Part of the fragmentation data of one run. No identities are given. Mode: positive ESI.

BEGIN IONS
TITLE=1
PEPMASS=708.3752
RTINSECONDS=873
313.0820 139
383.0645 116
402.0873 180
427.0748 196
439.1187 342
495.1720 666
496.1851 164
550.1273 116
551.0601 116
551.2205 853
551.3400 148
552.2251 255
553.2253 297
607.2761 999
608.2811 743
609.2770 125
610.2827 119
663.3257 885
663.4350 139
664.3292 235
665.3348 141
706.3410 178
END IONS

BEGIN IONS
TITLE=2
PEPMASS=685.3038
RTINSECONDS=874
192.8726 77
195.1122 77
208.9707 54
210.0150 52
307.1214 66
311.0876 56
312.0243 57
315.0545 61
315.1286 57
316.9413 50
383.2464 55
389.1562 67
448.0319 60
553.2318 52
604.8642 56
606.1358 86
665.3870 59
670.4622 62
676.2283 54
682.2788 59
683.3138 98
685.3041 999
END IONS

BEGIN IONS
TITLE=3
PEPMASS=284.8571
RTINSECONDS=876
115.9421 480
116.9498 129
117.9387 157
174.8311 178
192.8371 633
193.8367 186
194.8306 228
195.8335 136
202.8289 226
208.8447 127
210.8446 999
215.8490 554
217.8459 447
220.8274 310
222.8228 149
228.8494 443
230.8293 374
232.8235 199
233.8564 551
235.8492 225
238.8331 458
245.8328 190
END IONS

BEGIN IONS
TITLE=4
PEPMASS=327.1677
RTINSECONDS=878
62.0751 131
115.9415 125
116.9523 221
128.9437 124
158.9362 185
174.9592 122
186.1922 166
189.8344 127
191.1072 125
192.8386 145
210.8437 543
215.8455 676
220.8325 251
222.8187 157
230.8251 254
233.8543 284
238.8306 265
243.8333 300
263.8426 132
282.9047 134
325.1523 251
327.1672 999
END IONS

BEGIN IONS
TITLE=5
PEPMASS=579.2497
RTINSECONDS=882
140.0163 105
184.9450 102
214.9868 119
218.8921 107
223.9079 125
227.0507 113
227.9651 142
245.0400 115
256.2862 121
259.1356 144
273.0272 100
298.8843 100
299.0733 100
313.1389 117
336.0720 107
373.0632 123
411.0499 115
411.1144 119
446.9825 107
521.1292 136
532.2363 109
579.2496 999
END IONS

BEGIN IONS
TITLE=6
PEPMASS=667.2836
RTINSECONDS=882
71.0600 133
145.9698 121
158.9346 124
258.0903 138
280.0974 199
291.1824 160
317.0977 119
327.1897 124
329.1773 116
364.1377 114
387.1369 121
398.2875 124
429.0931 216
435.1610 114
465.0588 119
477.1901 133
500.1283 150
513.9983 131
613.4030 133
621.2981 155
651.7363 119
667.2898 999
END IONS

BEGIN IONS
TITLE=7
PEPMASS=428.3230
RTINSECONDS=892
122.0444 72
142.9775 88
152.9937 59
158.9410 97
190.8710 64
190.9744 76
198.9801 87
213.8743 99
258.9115 70
265.0433 78
291.0538 56
293.1804 56
295.0416 56
308.0567 81
343.1706 61
355.1678 64
373.1107 81
381.2488 72
401.4292 87
410.9309 61
412.2939 77
428.3252 999
END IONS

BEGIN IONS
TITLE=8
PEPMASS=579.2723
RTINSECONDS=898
51.0670 108
137.1065 106
158.9384 106
190.8757 116
212.0705 120
271.1102 87
307.1237 88
308.2534 110
321.0442 87
331.0984 102
339.1385 106
345.1054 88
355.1433 102
373.1829 88
383.1773 104
407.2146 98
416.1190 96
429.1250 94
453.1525 92
570.9180 94
576.3464 212
579.2711 999
END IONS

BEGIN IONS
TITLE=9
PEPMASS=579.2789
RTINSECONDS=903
120.9720 130
155.0107 130
176.8995 116
183.0403 122
215.0738 112
233.0832 143
253.0893 124
267.0250 133
267.0510 122
268.7883 120
270.9532 114
302.2010 118
327.1882 139
344.9915 114
374.1853 106
427.0889 112
443.1143 106
508.1743 116
553.8993 108
577.2560 110
577.3451 177
579.2772 999
END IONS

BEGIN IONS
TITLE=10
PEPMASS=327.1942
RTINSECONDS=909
117.9465 82
176.9658 72
192.8537 131
204.8329 90
210.8611 169
212.8557 72
215.8655 149
217.8605 87
220.8456 179
220.8812 67
222.8357 73
223.8397 90
228.8691 132
230.8409 167
233.8738 241
236.8680 82
240.8473 85
243.8560 174
261.8719 87
263.8620 87
325.1805 81
327.1965 999
END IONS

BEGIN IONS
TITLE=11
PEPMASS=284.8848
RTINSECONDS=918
115.9543 637
116.9612 237
117.9496 207
174.8508 354
185.8636 202
186.1309 199
192.8548 705
194.8542 289
202.8517 486
210.8649 735
212.8620 292
215.8705 999
217.8661 346
220.8490 351
221.8483 279
222.8469 242
228.8710 408
230.8464 369
232.8473 266
233.8817 405
235.8741 348
238.8606 251
END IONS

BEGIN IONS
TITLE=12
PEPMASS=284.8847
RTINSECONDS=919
115.9537 608
117.9488 310
126.9588 269
192.8574 999
193.8558 212
194.8568 444
195.8532 219
202.8494 487
203.8477 218
210.8667 496
212.8621 321
215.8718 498
217.8669 273
220.8496 847
222.8428 232
228.8736 673
230.8481 507
233.8801 637
238.8587 330
240.8555 246
251.8848 216
283.1819 260
END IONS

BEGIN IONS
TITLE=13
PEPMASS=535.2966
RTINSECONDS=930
140.0380 108
163.0220 121
184.8783 107
214.7886 144
218.0667 103
229.0836 103
271.0932 180
276.9600 137
285.1642 114
316.0717 108
336.7829 107
342.9952 108
359.7875 128
361.7659 110
363.7764 181
364.7626 213
381.7680 180
426.7786 178
433.1183 110
453.7589 135
533.3040 210
535.2903 999
END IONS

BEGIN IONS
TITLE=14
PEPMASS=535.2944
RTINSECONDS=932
139.1061 114
148.9231 112
167.0571 115
213.0391 98
229.0783 109
255.0353 98
313.3680 99
318.7806 139
319.2114 99
336.7878 122
355.2672 104
363.7672 138
365.0219 102
377.2486 106
379.8002 149
381.7840 125
426.7715 150
453.7589 160
489.3100 101
533.2679 118
533.3544 101
535.2966 999
END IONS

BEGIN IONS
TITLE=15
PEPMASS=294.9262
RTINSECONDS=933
115.9594 999
116.9642 86
117.9545 483
119.9489 149
129.9849 102
133.9765 98
137.9608 133
158.9620 209
185.9575 104
195.9522 81
211.9357 283
212.9391 91
213.9352 91
231.9413 149
237.1066 82
247.9517 88
248.1627 88
249.1438 118
249.9615 114
251.1369 125
253.9990 91
254.2746 97
END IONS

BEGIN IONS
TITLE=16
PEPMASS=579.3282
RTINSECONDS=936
158.9618 126
163.1061 122
190.9167 101
227.0793 124
227.1123 111
235.1261 101
274.0977 105
275.1188 111
311.1351 124
326.2042 107
341.1631 101
343.2053 111
373.2198 197
397.2291 134
411.1354 115
430.2680 103
444.1245 105
473.2527 118
577.3363 176
577.4338 111
577.5294 105
579.3269 999
END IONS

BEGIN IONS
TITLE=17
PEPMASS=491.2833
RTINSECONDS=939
57.9356 183
80.9969 188
101.0620 137
126.0286 282
132.9908 147
158.9587 231
171.9987 132
186.9969 153
217.0750 183
227.0298 140
246.1442 147
265.1014 140
284.8007 132
316.7865 140
323.2082 140
326.1918 163
344.2231 137
405.1906 142
433.1411 145
488.4644 137
489.2882 325
491.2860 999
END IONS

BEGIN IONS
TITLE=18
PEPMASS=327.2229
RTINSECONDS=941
98.9599 118
115.9610 138
117.9563 179
174.9980 129
193.8701 132
194.8645 124
210.8773 160
212.8729 124
215.8876 292
217.8830 243
220.8670 210
230.8623 144
231.8649 150
233.8969 338
235.8874 150
238.8775 142
240.8607 154
245.8714 113
253.8982 115
261.8922 233
263.8864 125
327.2216 999
END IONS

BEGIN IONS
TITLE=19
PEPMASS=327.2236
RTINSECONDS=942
115.9603 191
117.9575 115
158.9609 122
162.0471 103
168.9900 108
174.9881 87
186.2217 191
202.8669 103
210.8806 241
215.8849 200
220.8638 251
228.8903 120
230.8614 156
233.8976 240
234.8978 98
234.9215 92
235.8926 164
238.8764 177
243.8803 207
245.8759 106
325.2086 127
327.2237 999
END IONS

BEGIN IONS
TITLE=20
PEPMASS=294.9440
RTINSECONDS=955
94.9451 84
104.0357 93
115.9659 999
116.9682 95
117.9609 677
118.9624 111
119.9590 216
147.0854 85
158.9650 95
158.9913 88
186.8152 90
195.9666 85
211.9500 95
213.1142 98
213.9914 140
225.1302 90
229.0092 85
229.9570 161
234.0209 90
245.0868 85
247.9676 169
293.1408 90
END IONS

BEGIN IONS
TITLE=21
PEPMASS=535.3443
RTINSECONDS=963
101.0687 114
163.0063 166
170.0655 98
172.8794 106
176.1386 99
259.9303 115
274.8289 102
303.8273 114
318.8036 162
319.8098 110
336.8133 234
363.1876 120
363.8005 123
381.8157 179
406.8178 102
408.8053 123
426.8120 230
449.2305 112
453.8011 152
471.8116 146
533.3494 147
535.3450 999
END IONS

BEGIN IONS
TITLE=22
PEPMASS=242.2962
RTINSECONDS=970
100.1158 378
100.1329 101
108.9642 71
128.1466 77
130.1653 162
135.0746 86
142.1652 999
143.1715 108
146.0720 70
162.1057 74
184.1355 86
184.2131 160
185.2164 117
186.1082 93
186.2313 335
198.2333 73
200.1129 80
202.1398 71
225.1313 83
226.1286 79
240.1713 80
242.2938 647
END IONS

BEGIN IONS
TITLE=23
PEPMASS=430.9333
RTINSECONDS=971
110.0688 94
111.0910 111
126.1409 104
132.0901 132
142.9844 92
158.9723 999
169.0164 147
181.1401 94
184.8976 155
204.0322 113
204.0606 87
206.8843 102
207.0016 89
226.9605 450
234.0221 107
255.0876 92
283.1221 98
294.1583 96
315.1535 89
383.3212 102
429.3393 168
429.3969 96
END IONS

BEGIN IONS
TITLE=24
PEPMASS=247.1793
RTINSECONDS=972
107.0665 112
124.0935 999
125.0965 82
148.0952 257
165.1230 127
189.1219 46
END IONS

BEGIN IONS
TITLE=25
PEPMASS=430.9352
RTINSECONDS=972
90.9837 159
96.0167 74
106.0706 58
125.1453 52
138.1091 52
158.9718 999
159.9755 64
174.9132 55
176.9804 55
184.8979 97
226.9634 833
227.9534 56
255.8412 58
268.0847 73
269.0794 68
294.9493 58
320.8972 74
329.1793 53
347.0073 59
351.1186 66
363.1734 54
428.3196 53
END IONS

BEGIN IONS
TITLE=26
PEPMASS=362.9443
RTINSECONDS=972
90.9789 185
116.0560 77
158.9720 999
163.0465 60
164.8792 65
182.9053 58
184.8980 66
206.0994 60
223.0222 64
226.9613 265
238.1185 55
238.2841 71
247.2409 83
262.1111 60
318.2498 56
318.3171 61
319.1795 70
326.9290 53
345.1731 56
347.1888 71
360.3094 74
361.3384 58
END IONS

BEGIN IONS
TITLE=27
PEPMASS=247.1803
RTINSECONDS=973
107.0650 101
124.0942 999
125.0976 100
148.0949 433
149.0977 111
165.1221 150
189.1246 69
END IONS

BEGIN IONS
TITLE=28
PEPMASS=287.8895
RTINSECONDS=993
113.9624 159
127.8856 138
128.8726 131
144.8649 161
156.8703 135
162.8736 173
172.8613 619
173.8681 176
174.9018 192
180.8864 208
188.8724 183
189.8737 166
190.8730 999
196.8758 154
197.8899 284
200.8667 567
201.8657 249
202.8732 175
202.8976 135
208.8817 583
226.8927 445
230.8938 231
END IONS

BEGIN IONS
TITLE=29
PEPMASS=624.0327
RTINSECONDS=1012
393.9715 38
415.9716 34
455.9856 38
475.9928 45
477.9872 68
540.0051 143
558.0148 51
622.0285 999
624.0308 34
END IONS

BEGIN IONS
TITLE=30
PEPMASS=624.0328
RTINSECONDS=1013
455.9865 31
475.9925 45
477.9881 62
540.0047 165
558.0131 56
622.0287 999
624.0300 31
END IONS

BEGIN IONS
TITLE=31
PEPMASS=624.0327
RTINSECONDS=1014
393.9700 44
413.9752 31
455.9868 33
475.9921 57
477.9872 63
540.0054 139
558.0167 36
622.0286 999
END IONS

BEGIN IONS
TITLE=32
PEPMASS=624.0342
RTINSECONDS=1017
393.9691 36
475.9920 34
477.9877 47
540.0057 124
558.0157 47
622.0291 999
END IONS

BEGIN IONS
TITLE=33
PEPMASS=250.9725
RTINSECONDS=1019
53.9970 107
75.8854 77
96.9706 86
113.9620 128
115.9594 999
115.9989 82
116.9611 219
117.9601 174
131.9730 75
133.9694 215
148.9378 79
152.9183 85
152.9463 90
160.1173 84
167.9179 84
175.9284 79
179.0374 72
193.9871 88
195.1960 72
208.9409 75
216.9348 72
233.1602 85
END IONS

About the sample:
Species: Homo sapiens
MS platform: maXis
Preparation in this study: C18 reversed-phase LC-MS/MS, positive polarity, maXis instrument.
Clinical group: inflammatory bowel disease
Material: stool
Method: C18 LC-MS/MS, positive mode, maXis
Data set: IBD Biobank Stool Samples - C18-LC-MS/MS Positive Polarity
